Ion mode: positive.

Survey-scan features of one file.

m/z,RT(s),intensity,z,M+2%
596.606,999,3.2e1,-,-
590.565,999,3.0e1,-,-
510.493,999,1.8e1,-,-
535.484,999,1.6e1,-,-
265.967,999,1.2e1,-,-
100.508,999,1.2e1,-,-
594.601,999,3.8e1,-,-
660.639,999,2.6e1,-,-
610.190,999,2.2e1,-,-
681.713,999,9.4e0,-,-
167.036,1000,4.4e1,-,-
618.601,1000,3.4e1,-,-
652.652,1000,2.6e1,-,-
525.496,1000,2.1e1,-,-
655.581,1000,9.1e0,-,-
124.088,1000,1.0e1,-,-
647.611,1001,2.0e1,-,-
146.983,1001,3.9e1,-,-
551.527,1001,2.1e1,-,-
130.159,1001,6.1e0,-,-
721.707,1001,5.1e0,-,-
576.553,1002,3.6e1,-,-
623.606,1002,1.8e1,-,-
575.422,1002,1.6e1,-,-
691.686,1002,1.4e1,-,-
608.598,1002,3.7e1,-,-
582.595,1002,3.4e1,-,-
610.627,1002,2.8e1,-,-
562.528,1002,2.8e1,-,-
642.592,1002,2.2e1,-,-
553.543,1002,1.6e1,-,-
699.590,1002,1.5e1,-,-
129.986,1002,1.3e1,-,-
158.969,1002,8.9e0,-,-
526.528,1003,2.2e1,-,-
637.654,1003,1.7e1,-,-
779.689,1003,8.1e0,-,-
581.581,1003,2.9e1,-,-
605.583,1003,2.6e1,-,-
524.508,1003,2.1e1,-,-
170.100,1003,1.0e1,-,-
726.675,1003,7.1e0,-,-
182.193,1004,3.4e1,-,-
645.600,1004,1.6e1,-,-
217.109,1004,2.5e1,-,-
619.590,1004,2.5e1,-,-
157.079,1004,1.0e1,-,-
519.464,1004,1.0e1,-,-
140.992,1004,1.0e1,-,-
149.928,1004,8.6e0,-,-
102.075,1005,1.6e1,-,-
392.287,1005,3.8e1,-,-
615.553,1005,1.7e1,-,-
359.241,1005,1.5e1,-,-
592.569,1006,3.6e1,-,-
560.509,1006,2.5e1,-,-
628.579,1006,1.7e1,-,-
671.607,1006,1.2e1,-,-
365.901,1006,5.1e0,-,-
578.562,1006,4.3e1,-,-
650.633,1006,3.9e1,-,-
406.344,1006,2.3e1,-,-
635.634,1006,2.1e1,-,-
539.523,1006,1.8e1,-,-
611.618,1006,1.8e1,-,-
578.554,1007,3.8e1,-,-
566.576,1007,3.1e1,-,-
692.682,1007,2.0e1,-,-
112.085,1007,1.5e1,-,-
716.685,1007,1.4e1,-,-
506.475,1007,1.3e1,-,-
518.464,1007,1.1e1,-,-
400.318,1007,7.1e0,-,-
590.565,1007,2.8e1,-,-
668.650,1007,1.8e1,-,-
601.542,1007,1.6e1,-,-
158.965,1007,8.9e0,-,-
111.018,1008,3.0e1,-,-
595.596,1008,3.0e1,-,-
633.598,1008,1.9e1,-,-
649.640,1008,1.7e1,-,-
586.538,1008,1.4e1,-,-
507.469,1008,1.4e1,-,-
583.591,1008,1.3e1,-,-
338.344,1008,4.4e1,-,-
618.591,1008,3.7e1,-,-
622.629,1008,3.1e1,-,-
520.144,1008,2.3e1,-,-
141.959,1008,5.1e0,-,-
538.537,1009,3.8e1,-,-
566.562,1009,3.4e1,-,-
565.544,1009,2.5e1,-,-
557.097,1009,2.5e1,-,-
560.516,1009,1.6e1,-,-
519.148,1009,3.3e1,-,-
617.584,1009,2.7e1,-,-
695.637,1009,1.7e1,-,-
406.331,1010,2.7e1,-,-
567.561,1010,2.2e1,-,-
112.089,1010,1.7e1,-,-
100.511,1010,8.9e0,-,-
483.462,1010,7.1e0,-,-
636.635,1010,3.3e1,-,-
512.528,1010,1.8e1,-,-
570.455,1010,1.6e1,-,-
507.484,1010,1.1e1,-,-
703.686,1010,1.1e1,-,-
549.509,1011,2.0e1,-,-
545.471,1011,1.6e1,-,-
102.069,1011,6.9e0,-,-
273.169,1011,3.6e1,-,-
634.619,1011,3.5e1,-,-
616.568,1011,2.3e1,-,-
698.651,1011,1.5e1,-,-
112.016,1011,1.2e1,-,-
605.568,1012,3.3e1,-,-
689.662,1012,1.0e1,-,-
554.554,1012,3.2e1,-,-
581.583,1012,2.9e1,-,-
157.083,1012,2.0e1,-,-
385.293,1012,1.3e1,-,-
709.607,1012,1.1e1,-,-
557.474,1012,1.1e1,-,-
171.150,1012,9.0e0,-,-
602.553,1013,3.0e1,-,-
588.536,1013,2.3e1,-,-
738.673,1013,1.1e1,-,-
331.213,1013,1.0e1,-,-
616.557,1013,2.9e1,-,-
649.618,1013,2.2e1,-,-
601.543,1013,1.7e1,-,-
641.569,1013,1.6e1,-,-
545.493,1013,1.0e1,-,-
660.634,1014,2.1e1,-,-
615.552,1014,1.9e1,-,-
105.956,1014,1.2e1,-,-
580.583,1014,3.9e1,-,-
595.596,1014,2.9e1,-,-
619.593,1014,2.6e1,-,-
215.128,1014,2.4e1,-,-
567.551,1014,1.8e1,-,-
546.501,1014,1.7e1,-,-
521.479,1014,1.5e1,-,-
663.473,1014,1.2e1,-,-
566.564,1015,3.7e1,-,-
538.539,1015,2.7e1,-,-
562.531,1015,2.6e1,-,-
542.555,1015,1.1e1,-,-
515.530,1015,6.1e0,-,-
552.543,1015,3.7e1,-,-
592.568,1015,3.7e1,-,-
443.331,1015,3.0e1,-,-
526.536,1015,2.6e1,-,-
524.510,1015,2.5e1,-,-
563.519,1015,2.2e1,-,-
551.524,1015,1.9e1,-,-
599.529,1015,1.6e1,-,-
129.987,1015,1.5e1,-,-
590.560,1016,3.1e1,-,-
589.543,1016,2.1e1,-,-
662.645,1016,3.0e1,-,-
590.569,1016,2.9e1,-,-
582.589,1016,2.9e1,1,-
510.495,1016,2.4e1,-,-
112.087,1016,1.5e1,-,-
584.598,1016,1.3e1,-,-
665.672,1016,1.1e1,-,-
149.937,1016,1.1e1,-,-
597.606,1017,1.9e1,-,-
604.573,1017,4.1e1,-,-
536.522,1017,2.6e1,-,-
674.651,1017,2.5e1,-,-
579.563,1017,2.2e1,-,-
688.679,1017,2.1e1,-,-
147.937,1017,1.3e1,-,-
517.453,1017,9.1e0,-,-
516.440,1017,7.1e0,-,-
601.529,1018,2.3e1,-,-
414.277,1018,2.3e1,-,-
647.641,1018,1.7e1,-,-
171.147,1018,1.4e1,-,-
452.398,1018,9.1e0,-,-
593.458,1019,2.0e1,-,-
352.332,1019,9.1e0,-,-
595.439,1019,8.1e0,-,-
278.206,1019,1.6e1,-,-
961.575,1019,1.5e1,-,-
211.171,1020,4.4e1,-,-
376.322,1020,3.5e1,-,-
338.003,1020,3.2e1,-,-
209.157,1020,2.7e1,-,-
198.181,1020,2.4e1,-,-
525.514,1020,1.5e1,-,-
707.709,1020,9.1e0,-,-
249.173,1020,4.2e1,-,-
649.651,1020,2.4e1,-,-
653.582,1020,1.4e1,-,-
597.501,1020,1.4e1,-,-
698.660,1021,2.3e1,-,-
208.172,1021,1.9e1,-,-
